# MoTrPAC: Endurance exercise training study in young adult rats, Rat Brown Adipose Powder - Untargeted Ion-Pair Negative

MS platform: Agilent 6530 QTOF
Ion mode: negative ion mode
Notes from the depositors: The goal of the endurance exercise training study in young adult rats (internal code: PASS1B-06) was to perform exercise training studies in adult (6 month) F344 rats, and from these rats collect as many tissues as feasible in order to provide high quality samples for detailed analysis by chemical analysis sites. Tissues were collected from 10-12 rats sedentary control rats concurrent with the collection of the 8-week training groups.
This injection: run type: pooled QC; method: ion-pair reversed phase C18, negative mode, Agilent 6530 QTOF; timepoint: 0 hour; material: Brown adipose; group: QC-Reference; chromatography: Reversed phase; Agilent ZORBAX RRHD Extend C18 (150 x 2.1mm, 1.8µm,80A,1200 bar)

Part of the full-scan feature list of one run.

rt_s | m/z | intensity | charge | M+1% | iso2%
645 | 869.125 | 2.3e3 | - | - | -
651 | 162.982 | 2.4e3 | - | - | -
651 | 480.115 | 2.3e3 | - | - | -
651 | 634.931 | 2.0e3 | - | - | -
651 | 521.007 | 1.9e3 | - | - | -
652 | 417.120 | 3.3e3 | 1 | 22 | -
653 | 527.971 | 4.4e3 | 1 | 23 | -
653 | 612.948 | 3.0e3 | - | - | -
654 | 766.066 | 1.9e3 | 1 | 40 | -
655 | 744.084 | 5.2e3 | 1 | 33 | 14
659 | 955.971 | 5.6e3 | - | - | -
659 | 217.003 | 2.3e3 | - | - | -
660 | 1051.945 | 4.1e3 | 1 | 34 | -
660 | 996.006 | 2.8e3 | - | - | -
662 | 358.200 | 2.1e3 | - | - | -
665 | 130.993 | 2.4e3 | - | - | -
669 | 143.992 | 2.1e3 | - | - | -
673 | 395.149 | 7.4e3 | 1 | 27 | -
673 | 194.989 | 6.8e3 | - | - | -
673 | 161.914 | 6.6e3 | - | - | -
673 | 63.993 | 5.2e3 | - | - | -
673 | 130.992 | 3.5e3 | - | - | -
673 | 459.194 | 2.9e3 | 1 | 22 | -
673 | 178.978 | 2.0e3 | - | - | -
674 | 131.945 | 6.9e3 | - | - | -
674 | 116.929 | 4.8e3 | - | - | -
674 | 126.989 | 4.0e3 | - | - | -
674 | 241.011 | 3.7e3 | - | - | -
674 | 128.950 | 3.6e3 | - | - | -
674 | 379.297 | 2.8e3 | 1 | 34 | -
676 | 125.983 | 3.7e3 | - | - | -
676 | 99.926 | 2.6e3 | - | - | -
677 | 162.983 | 2.8e3 | - | - | -
678 | 226.995 | 4.6e3 | - | - | -
678 | 62.988 | 4.5e3 | - | - | -
678 | 1166.696 | 3.8e3 | 1 | 10 | -
678 | 112.986 | 2.8e3 | - | - | -
679 | 1071.175 | 5.6e3 | 1 | 37 | 20
679 | 209.004 | 2.4e3 | - | - | -
679 | 207.012 | 2.2e3 | - | - | -
